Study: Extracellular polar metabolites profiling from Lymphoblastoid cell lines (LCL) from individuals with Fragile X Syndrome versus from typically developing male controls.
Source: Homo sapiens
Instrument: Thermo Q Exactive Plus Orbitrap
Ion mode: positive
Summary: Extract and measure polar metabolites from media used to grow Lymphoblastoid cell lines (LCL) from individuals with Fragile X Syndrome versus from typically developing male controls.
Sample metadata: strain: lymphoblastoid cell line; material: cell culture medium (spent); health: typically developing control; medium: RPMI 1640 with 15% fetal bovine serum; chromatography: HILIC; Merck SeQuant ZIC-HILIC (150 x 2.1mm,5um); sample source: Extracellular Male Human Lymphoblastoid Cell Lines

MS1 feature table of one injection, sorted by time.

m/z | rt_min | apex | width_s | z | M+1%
145.985 | 1.80 | 3.9e4 | 22 | - | -
88.073 | 1.80 | 3.8e4 | 118 | - | -
198.112 | 1.80 | 3.3e4 | 66 | - | -
187.225 | 1.80 | 3.0e4 | 23 | - | -
222.149 | 1.80 | 2.8e4 | 32 | - | -
236.164 | 1.80 | 2.5e4 | 32 | - | -
195.138 | 1.80 | 2.4e4 | 19 | - | -
876.798 | 1.83 | 3.1e4 | 17 | - | -
371.351 | 1.85 | 1.8e5 | 9 | 1 | 31
486.345 | 1.85 | 1.6e5 | 10 | 1 | 33
388.378 | 1.85 | 7.6e4 | 7 | - | -
514.377 | 1.85 | 4.8e4 | 7 | - | -
684.448 | 1.85 | 4.2e4 | 6 | - | -
566.302 | 1.85 | 4.2e4 | 6 | - | -
475.297 | 1.88 | 2.5e5 | 10 | 1 | 34
492.323 | 1.88 | 2.2e5 | 10 | 1 | 34
251.046 | 1.88 | 6.2e4 | 9 | - | -
144.077 | 1.88 | 2.7e4 | 33 | - | -
489.356 | 1.90 | 7.3e4 | 9 | - | -
805.453 | 1.90 | 6.2e4 | 7 | - | -
408.368 | 1.92 | 1.1e5 | 14 | - | -
364.342 | 1.92 | 1.1e5 | 9 | - | -
629.299 | 1.92 | 5.3e4 | 7 | - | -
445.330 | 1.92 | 4.7e4 | 6 | - | -
531.405 | 1.92 | 4.4e4 | 9 | - | -
88.079 | 1.92 | 3.5e4 | 10 | - | -
663.453 | 1.95 | 2.6e5 | 10 | 1 | 52
702.212 | 1.95 | 1.4e5 | 10 | - | -
703.213 | 1.95 | 1.0e5 | 9 | 1 | 71
612.161 | 1.95 | 9.9e4 | 6 | - | -
680.479 | 1.95 | 8.3e4 | 16 | 1 | 50
546.436 | 1.95 | 6.1e4 | 7 | - | -
716.529 | 1.95 | 6.0e4 | 6 | - | -
371.101 | 1.97 | 2.6e5 | 10 | 1 | 31
628.194 | 1.97 | 1.8e5 | 10 | - | -
355.070 | 1.97 | 1.8e5 | 16 | 1 | 39
554.175 | 1.97 | 1.4e5 | 10 | - | -
629.194 | 1.97 | 1.2e5 | 9 | 1 | 65
776.231 | 1.97 | 8.9e4 | 7 | 1 | 57
463.130 | 1.97 | 8.8e4 | 9 | - | -
555.176 | 1.97 | 8.2e4 | 9 | - | -
556.344 | 1.97 | 7.0e4 | 7 | - | -
71.086 | 1.97 | 6.9e4 | 7 | - | -
113.133 | 1.97 | 6.8e4 | 6 | - | -
337.200 | 1.97 | 6.2e4 | 6 | - | -
670.272 | 1.97 | 5.7e4 | 7 | - | -
625.214 | 1.97 | 5.6e4 | 6 | - | -
484.190 | 2.00 | 4.2e5 | 10 | 1 | 26
529.247 | 2.00 | 3.6e5 | 10 | 1 | 31
279.159 | 2.00 | 2.8e5 | 13 | 1 | 23
309.159 | 2.00 | 2.7e5 | 9 | 1 | 21
223.063 | 2.00 | 2.1e5 | 10 | - | -
190.050 | 2.00 | 1.8e5 | 12 | - | -
420.331 | 2.00 | 1.3e5 | 12 | - | -
167.034 | 2.00 | 1.2e5 | 9 | - | -
340.284 | 2.00 | 1.1e5 | 20 | - | -
448.363 | 2.00 | 8.7e4 | 9 | - | -
452.394 | 2.00 | 7.3e4 | 12 | - | -
190.071 | 2.00 | 7.2e4 | 7 | - | -
299.061 | 2.00 | 6.3e4 | 14 | - | -
496.420 | 2.00 | 5.9e4 | 12 | - | -
121.029 | 2.00 | 5.8e4 | 7 | - | -
429.088 | 2.00 | 5.3e4 | 7 | - | -
452.336 | 2.00 | 5.1e4 | 6 | - | -
464.373 | 2.00 | 5.0e4 | 6 | - | -
189.113 | 2.00 | 4.6e4 | 10 | - | -
114.074 | 2.00 | 4.3e4 | 13 | - | -
422.383 | 2.00 | 4.0e4 | 13 | - | -
510.436 | 2.00 | 4.0e4 | 9 | - | -
585.270 | 2.02 | 3.7e5 | 9 | 1 | 36
808.584 | 2.02 | 2.2e5 | 10 | 1 | 48
431.384 | 2.02 | 2.2e5 | 10 | 1 | 28
782.568 | 2.02 | 2.2e5 | 12 | 1 | 50
399.250 | 2.02 | 2.1e5 | 10 | - | -
297.082 | 2.02 | 1.8e5 | 9 | - | -
348.201 | 2.02 | 1.8e5 | 7 | - | -
133.101 | 2.02 | 1.5e5 | 12 | - | -
786.600 | 2.02 | 1.4e5 | 13 | 1 | 65
784.583 | 2.02 | 1.3e5 | 13 | 1 | 52
299.138 | 2.02 | 1.2e5 | 9 | - | -
482.405 | 2.02 | 1.2e5 | 10 | - | -
226.180 | 2.02 | 1.2e5 | 12 | - | -
532.290 | 2.02 | 1.1e5 | 10 | - | -
445.119 | 2.02 | 1.1e5 | 12 | - | -
322.077 | 2.02 | 1.1e5 | 16 | - | -
409.178 | 2.02 | 9.9e4 | 9 | - | -
544.326 | 2.02 | 9.9e4 | 7 | - | -
584.262 | 2.02 | 9.8e4 | 7 | - | -
570.457 | 2.02 | 9.6e4 | 10 | - | -
281.051 | 2.02 | 8.9e4 | 13 | - | -
614.483 | 2.02 | 8.6e4 | 7 | - | -
836.615 | 2.02 | 8.2e4 | 13 | - | -
314.269 | 2.02 | 7.6e4 | 17 | - | -
248.059 | 2.02 | 6.9e4 | 10 | - | -
564.196 | 2.02 | 6.5e4 | 12 | - | -
312.253 | 2.02 | 6.3e4 | 12 | - | -
244.190 | 2.02 | 5.8e4 | 12 | - | -
74.099 | 2.02 | 5.8e4 | 30 | - | -
638.215 | 2.02 | 5.6e4 | 14 | - | -
466.410 | 2.02 | 5.3e4 | 12 | - | -
295.226 | 2.02 | 5.3e4 | 13 | - | -
147.080 | 2.02 | 5.1e4 | 13 | - | -
208.169 | 2.02 | 3.6e4 | 23 | - | -
190.159 | 2.02 | 3.6e4 | 6 | - | -
287.149 | 2.04 | 4.4e5 | 9 | - | -
283.168 | 2.04 | 3.0e5 | 7 | - | -
810.599 | 2.04 | 2.8e5 | 12 | 1 | 64
449.348 | 2.04 | 2.8e5 | 10 | 1 | 26
332.069 | 2.04 | 2.4e5 | 9 | - | -
163.075 | 2.04 | 2.1e5 | 12 | - | -
546.342 | 2.04 | 1.8e5 | 10 | - | -
91.055 | 2.04 | 1.7e5 | 19 | - | -
788.614 | 2.04 | 1.7e5 | 10 | 1 | 47
171.138 | 2.04 | 1.7e5 | 14 | - | -
562.337 | 2.04 | 1.5e5 | 10 | - | -
438.378 | 2.04 | 1.2e5 | 10 | - | -
468.389 | 2.04 | 1.2e5 | 12 | - | -
758.568 | 2.04 | 1.1e5 | 10 | 1 | 57
424.363 | 2.04 | 1.1e5 | 9 | - | -
512.415 | 2.04 | 1.1e5 | 10 | - | -
526.431 | 2.04 | 1.1e5 | 10 | - | -
388.211 | 2.04 | 1.0e5 | 9 | - | -
732.552 | 2.04 | 1.0e5 | 12 | - | -
806.568 | 2.04 | 1.0e5 | 14 | 1 | 60
834.600 | 2.04 | 9.7e4 | 12 | - | -
95.086 | 2.04 | 9.7e4 | 37 | - | -
734.568 | 2.04 | 9.0e4 | 12 | - | -
358.295 | 2.04 | 8.5e4 | 12 | - | -
556.441 | 2.04 | 8.4e4 | 7 | - | -
282.074 | 2.04 | 8.3e4 | 6 | - | -
382.295 | 2.04 | 8.1e4 | 7 | - | -
547.218 | 2.04 | 7.9e4 | 7 | - | -
560.321 | 2.04 | 7.4e4 | 9 | - | -
209.153 | 2.04 | 6.5e4 | 29 | - | -
600.467 | 2.04 | 6.5e4 | 7 | - | -
746.566 | 2.04 | 6.5e4 | 6 | - | -
540.446 | 2.04 | 6.2e4 | 9 | - | -
516.296 | 2.04 | 5.9e4 | 7 | - | -
279.231 | 2.04 | 5.7e4 | 10 | - | -
384.310 | 2.04 | 5.5e4 | 7 | - | -
356.279 | 2.04 | 5.3e4 | 23 | - | -
297.242 | 2.04 | 5.3e4 | 9 | - | -
526.410 | 2.04 | 5.2e4 | 9 | - | -
380.337 | 2.04 | 5.0e4 | 12 | - | -
221.084 | 2.04 | 4.6e4 | 12 | - | -
308.025 | 2.04 | 4.4e4 | 10 | - | -
576.410 | 2.04 | 4.1e4 | 6 | - | -
351.180 | 2.04 | 3.9e4 | 7 | - | -
505.411 | 2.07 | 2.8e5 | 13 | 1 | 39
360.180 | 2.07 | 2.0e5 | 9 | - | -
460.269 | 2.07 | 1.9e5 | 9 | - | -
415.210 | 2.07 | 1.2e5 | 7 | - | -
466.299 | 2.07 | 1.0e5 | 9 | - | -
369.351 | 2.07 | 9.4e4 | 13 | - | -
105.070 | 2.07 | 9.4e4 | 29 | - | -
388.341 | 2.07 | 7.7e4 | 12 | - | -
315.123 | 2.07 | 6.9e4 | 9 | - | -
123.117 | 2.07 | 6.9e4 | 20 | - | -
81.070 | 2.07 | 5.8e4 | 97 | - | -
453.368 | 2.07 | 5.6e4 | 6 | - | -
256.263 | 2.07 | 5.5e4 | 9 | - | -
432.237 | 2.09 | 3.1e5 | 9 | - | -
228.232 | 2.09 | 1.4e5 | 12 | - | -
387.179 | 2.09 | 1.4e5 | 9 | - | -
360.310 | 2.09 | 1.0e5 | 9 | - | -
731.605 | 2.09 | 7.0e4 | 9 | - | -
111.081 | 2.09 | 5.7e4 | 19 | - | -
105.034 | 2.09 | 5.5e4 | 7 | - | -
130.155 | 2.09 | 4.8e4 | 48 | - | -
258.242 | 2.12 | 2.5e5 | 9 | - | -
701.558 | 2.12 | 2.0e5 | 13 | 1 | 50
109.101 | 2.12 | 1.1e5 | 30 | - | -
101.060 | 2.12 | 9.0e4 | 26 | - | -
269.211 | 2.12 | 7.7e4 | 20 | - | -
483.250 | 2.12 | 6.8e4 | 10 | - | -
729.589 | 2.12 | 6.8e4 | 9 | - | -
330.263 | 2.12 | 5.3e4 | 12 | - | -
367.132 | 2.14 | 4.8e5 | 9 | - | -
183.078 | 2.14 | 3.1e5 | 9 | - | -
315.133 | 2.14 | 1.4e5 | 7 | - | -
518.493 | 2.14 | 1.0e5 | 10 | - | -
835.237 | 2.14 | 9.1e4 | 36 | - | -
376.305 | 2.14 | 9.0e4 | 6 | - | -
421.271 | 2.14 | 8.0e4 | 6 | - | -
485.266 | 2.14 | 7.6e4 | 6 | - | -
155.047 | 2.14 | 7.4e4 | 9 | - | -
675.542 | 2.14 | 7.0e4 | 9 | - | -
116.053 | 2.14 | 7.0e4 | 16 | - | -
374.362 | 2.14 | 6.8e4 | 7 | - | -
422.274 | 2.14 | 6.2e4 | 6 | - | -
211.169 | 2.14 | 5.6e4 | 7 | - | -
441.239 | 2.14 | 5.5e4 | 6 | - | -
186.185 | 2.14 | 4.7e4 | 12 | - | -
137.096 | 2.14 | 4.4e4 | 13 | - | -
467.136 | 2.16 | 4.9e5 | 6 | - | -
174.131 | 2.16 | 4.2e5 | 9 | - | -
520.508 | 2.16 | 3.4e5 | 13 | 1 | 42
469.131 | 2.16 | 2.6e5 | 6 | - | -
459.250 | 2.16 | 2.4e5 | 9 | 1 | 28
512.194 | 2.16 | 2.1e5 | 6 | - | -
192.138 | 2.16 | 2.0e5 | 9 | - | -
139.135 | 2.16 | 1.7e5 | 9 | - | -
300.216 | 2.16 | 9.9e4 | 7 | - | -
438.269 | 2.16 | 9.1e4 | 9 | - | -
273.253 | 2.16 | 9.0e4 | 10 | - | -
476.277 | 2.16 | 8.0e4 | 9 | - | -
212.118 | 2.16 | 7.8e4 | 61 | - | -
606.343 | 2.16 | 7.5e4 | 7 | - | -
184.169 | 2.16 | 6.4e4 | 36 | - | -
689.558 | 2.16 | 6.1e4 | 10 | - | -
71.469 | 2.16 | 5.0e4 | 7 | - | -
240.180 | 2.19 | 4.1e5 | 7 | - | -
419.255 | 2.19 | 2.9e5 | 12 | 1 | 31
219.122 | 2.19 | 2.3e5 | 7 | - | -
332.279 | 2.19 | 2.2e5 | 10 | - | -
98.984 | 2.19 | 2.1e5 | 17 | - | -
284.206 | 2.19 | 1.6e5 | 9 | - | -
309.227 | 2.19 | 1.5e5 | 7 | - | -
172.169 | 2.19 | 1.4e5 | 9 | - | -
454.292 | 2.19 | 1.3e5 | 11 | - | -
339.289 | 2.19 | 1.1e5 | 10 | - | -
906.257 | 2.19 | 9.9e4 | 77 | - | -
140.143 | 2.19 | 8.9e4 | 20 | - | -
140.011 | 2.19 | 8.2e4 | 16 | - | -
400.305 | 2.19 | 7.0e4 | 14 | - | -
115.075 | 2.19 | 5.3e4 | 14 | - | -
121.101 | 2.19 | 5.3e4 | 20 | - | -
162.102 | 2.19 | 4.0e4 | 9 | - | -
464.282 | 2.21 | 3.7e5 | 9 | 1 | 39
393.239 | 2.21 | 3.3e5 | 10 | 1 | 27
500.304 | 2.21 | 2.5e5 | 9 | - | -
550.386 | 2.21 | 2.4e5 | 10 | 1 | 35
437.266 | 2.21 | 1.9e5 | 10 | - | -
572.371 | 2.21 | 1.3e5 | 7 | - | -
268.211 | 2.21 | 1.1e5 | 7 | - | -
313.273 | 2.21 | 9.5e4 | 10 | - | -
762.218 | 2.21 | 8.3e4 | 26 | - | -
552.402 | 2.21 | 7.6e4 | 11 | - | -
193.159 | 2.21 | 6.8e4 | 20 | - | -
545.361 | 2.21 | 6.6e4 | 7 | - | -
155.010 | 2.21 | 6.4e4 | 6 | - | -
409.234 | 2.21 | 5.5e4 | 7 | - | -
143.081 | 2.21 | 4.5e4 | 13 | - | -
714.261 | 2.24 | 4.5e5 | 13 | 1 | 42
190.126 | 2.24 | 4.1e5 | 10 | - | -
546.353 | 2.24 | 3.9e5 | 10 | 1 | 32
291.116 | 2.24 | 2.7e5 | 7 | - | -
189.069 | 2.24 | 2.7e5 | 7 | - | -
832.239 | 2.24 | 2.6e5 | 64 | 1 | 73
517.330 | 2.24 | 2.4e5 | 7 | - | -
352.132 | 2.24 | 2.4e5 | 7 | - | -
251.185 | 2.24 | 2.1e5 | 9 | - | -
373.061 | 2.24 | 1.8e5 | 9 | - | -
426.270 | 2.24 | 1.7e5 | 9 | - | -
391.223 | 2.24 | 1.5e5 | 10 | - | -
538.386 | 2.24 | 1.5e5 | 10 | - | -
408.194 | 2.24 | 1.4e5 | 7 | - | -
691.185 | 2.24 | 1.3e5 | 7 | - | -
142.032 | 2.24 | 1.3e5 | 7 | - | -
570.355 | 2.24 | 1.2e5 | 9 | - | -
506.360 | 2.24 | 1.2e5 | 11 | - | -
482.293 | 2.24 | 1.2e5 | 11 | - | -
95.040 | 2.24 | 1.2e5 | 6 | - | -
125.000 | 2.24 | 1.1e5 | 11 | - | -
379.069 | 2.24 | 1.1e5 | 7 | - | -
173.165 | 2.24 | 9.7e4 | 22 | - | -
368.227 | 2.24 | 9.5e4 | 6 | - | -
87.027 | 2.24 | 9.2e4 | 7 | - | -
87.044 | 2.24 | 8.7e4 | 16 | - | -
536.370 | 2.24 | 8.5e4 | 10 | - | -
211.180 | 2.24 | 7.5e4 | 29 | - | -
548.370 | 2.24 | 6.7e4 | 6 | - | -
351.248 | 2.24 | 6.6e4 | 9 | - | -
165.113 | 2.24 | 6.3e4 | 7 | - | -
298.222 | 2.24 | 6.2e4 | 19 | - | -
163.112 | 2.24 | 6.1e4 | 36 | - | -
225.196 | 2.24 | 6.1e4 | 9 | - | -
195.138 | 2.24 | 4.9e4 | 23 | - | -
494.141 | 2.26 | 3.9e5 | 10 | 1 | 27
422.173 | 2.26 | 3.4e5 | 7 | - | -
508.376 | 2.26 | 1.6e5 | 13 | - | -
342.248 | 2.26 | 1.2e5 | 9 | - | -
908.257 | 2.26 | 1.0e5 | 69 | - | -
325.221 | 2.26 | 1.0e5 | 9 | - | -
258.279 | 2.26 | 1.0e5 | 10 | - | -
200.164 | 2.26 | 8.4e4 | 20 | - | -
364.232 | 2.26 | 8.1e4 | 14 | - | -
97.065 | 2.26 | 7.7e4 | 23 | - | -
480.344 | 2.28 | 4.6e5 | 10 | 1 | 21
258.242 | 2.28 | 2.6e5 | 9 | - | -
123.081 | 2.28 | 1.9e5 | 22 | - | -
544.337 | 2.28 | 1.7e5 | 10 | - | -
352.232 | 2.28 | 1.6e5 | 9 | - | -
334.295 | 2.28 | 1.3e5 | 7 | - | -
372.258 | 2.28 | 1.2e5 | 16 | - | -
508.339 | 2.28 | 1.1e5 | 10 | - | -
216.196 | 2.28 | 7.7e4 | 27 | - | -
240.196 | 2.28 | 6.7e4 | 17 | - | -
185.201 | 2.28 | 5.6e4 | 29 | - | -
156.158 | 2.28 | 5.1e4 | 20 | - | -
417.376 | 2.28 | 4.8e4 | 13 | - | -
416.285 | 2.28 | 4.6e4 | 14 | - | -
124.084 | 2.28 | 4.6e4 | 6 | - | -
150.091 | 2.28 | 4.5e4 | 16 | - | -
353.047 | 2.31 | 2.8e5 | 7 | - | -
281.195 | 2.31 | 2.5e5 | 7 | - | -
272.258 | 2.31 | 2.2e5 | 13 | - | -
311.205 | 2.31 | 1.8e5 | 7 | - | -
564.358 | 2.31 | 1.7e5 | 7 | - | -
237.169 | 2.31 | 1.7e5 | 7 | - | -
761.220 | 2.31 | 1.6e5 | 22 | - | -
316.265 | 2.31 | 1.2e5 | 10 | - | -
534.295 | 2.31 | 1.2e5 | 7 | - | -
478.328 | 2.31 | 1.2e5 | 7 | - | -
213.159 | 2.31 | 9.6e4 | 11 | - | -
183.102 | 2.31 | 7.1e4 | 9 | - | -
608.384 | 2.31 | 6.7e4 | 7 | - | -
365.208 | 2.31 | 6.6e4 | 9 | - | -
186.149 | 2.31 | 6.5e4 | 14 | - | -
583.253 | 2.31 | 5.8e4 | 9 | - | -
98.060 | 2.31 | 5.4e4 | 11 | - | -
259.190 | 2.31 | 4.4e4 | 9 | - | -
92.037 | 2.33 | 4.9e5 | 334 | - | -
482.323 | 2.33 | 3.8e5 | 10 | 1 | 29
91.054 | 2.33 | 2.6e5 | 11 | - | -
288.253 | 2.33 | 2.6e5 | 16 | - | -
328.233 | 2.33 | 2.5e5 | 7 | - | -
77.281 | 2.33 | 2.5e5 | 10 | - | -
482.360 | 2.33 | 2.5e5 | 10 | - | -
520.332 | 2.33 | 2.4e5 | 10 | - | -
177.102 | 2.33 | 1.6e5 | 9 | - | -
371.326 | 2.33 | 1.2e5 | 9 | - | -
257.128 | 2.33 | 9.4e4 | 9 | - | -
476.306 | 2.36 | 4.7e5 | 9 | 1 | 21
230.248 | 2.36 | 3.8e5 | 10 | - | -
347.082 | 2.36 | 1.8e5 | 9 | - | -
198.185 | 2.36 | 1.8e5 | 7 | - | -
272.106 | 2.36 | 1.3e5 | 11 | - | -
136.076 | 2.36 | 1.3e5 | 14 | - | -
354.184 | 2.36 | 1.2e5 | 6 | - | -
287.081 | 2.36 | 1.1e5 | 6 | - | -
196.133 | 2.36 | 1.0e5 | 9 | - | -
274.274 | 2.36 | 7.3e4 | 9 | - | -
289.162 | 2.36 | 7.0e4 | 6 | - | -
231.149 | 2.36 | 6.7e4 | 23 | - | -
206.154 | 2.36 | 5.6e4 | 35 | - | -
84.045 | 2.36 | 5.3e4 | 10 | - | -
267.180 | 2.38 | 4.4e5 | 7 | - | -
468.308 | 2.38 | 4.1e5 | 10 | 1 | 34
289.248 | 2.38 | 2.7e5 | 7 | 1 | 30
304.248 | 2.38 | 2.0e5 | 7 | - | -
585.270 | 2.38 | 1.5e5 | 7 | - | -
180.175 | 2.38 | 1.3e5 | 6 | - | -
321.090 | 2.38 | 1.1e5 | 7 | - | -
193.143 | 2.38 | 9.4e4 | 10 | - | -
358.243 | 2.38 | 7.9e4 | 11 | - | -
152.107 | 2.38 | 7.0e4 | 19 | - | -
980.277 | 2.38 | 5.0e4 | 9 | - | -
432.310 | 2.40 | 4.1e5 | 7 | 1 | 29
333.144 | 2.40 | 3.7e5 | 7 | - | -
450.321 | 2.40 | 2.1e5 | 9 | - | -
314.216 | 2.40 | 1.5e5 | 9 | - | -
297.190 | 2.40 | 1.4e5 | 7 | - | -
211.144 | 2.40 | 1.3e5 | 7 | - | -
907.258 | 2.40 | 1.1e5 | 49 | - | -
423.288 | 2.40 | 8.6e4 | 9 | - | -
214.180 | 2.40 | 7.5e4 | 22 | - | -
454.328 | 2.40 | 7.1e4 | 7 | - | -
200.128 | 2.40 | 4.7e4 | 9 | - | -
170.100 | 2.40 | 4.5e4 | 9 | - | -
343.295 | 2.43 | 4.1e5 | 9 | 1 | 21
414.299 | 2.43 | 4.1e5 | 7 | 1 | 27
353.090 | 2.43 | 2.0e5 | 10 | - | -
318.227 | 2.43 | 1.6e5 | 9 | - | -
240.232 | 2.43 | 1.2e5 | 10 | - | -
371.227 | 2.43 | 1.2e5 | 6 | - | -
403.425 | 2.43 | 1.1e5 | 13 | - | -
727.397 | 2.43 | 9.7e4 | 7 | - | -
394.315 | 2.43 | 9.4e4 | 6 | - | -
245.136 | 2.43 | 9.0e4 | 10 | - | -
205.097 | 2.43 | 8.6e4 | 7 | - | -
295.226 | 2.43 | 6.4e4 | 10 | - | -
211.180 | 2.43 | 4.0e4 | 23 | - | -
253.164 | 2.45 | 4.3e5 | 7 | - | -
327.201 | 2.45 | 2.5e5 | 7 | - | -
321.101 | 2.45 | 1.7e5 | 6 | - | -
533.325 | 2.45 | 1.5e5 | 6 | - | -
909.255 | 2.45 | 5.3e4 | 23 | - | -
229.154 | 2.48 | 3.1e5 | 6 | - | -
212.164 | 2.48 | 2.8e5 | 7 | - | -
261.036 | 2.48 | 1.8e5 | 6 | - | -
230.175 | 2.48 | 1.6e5 | 7 | - | -
215.154 | 2.48 | 6.1e4 | 20 | - | -
330.263 | 2.48 | 4.7e4 | 14 | - | -
215.978 | 2.50 | 3.0e5 | 10 | - | -
163.075 | 2.50 | 2.5e5 | 7 | - | -
306.263 | 2.50 | 2.1e5 | 9 | - | -
162.091 | 2.50 | 1.9e5 | 9 | - | -
305.157 | 2.50 | 1.3e5 | 6 | - | -
316.248 | 2.50 | 1.2e5 | 6 | - | -
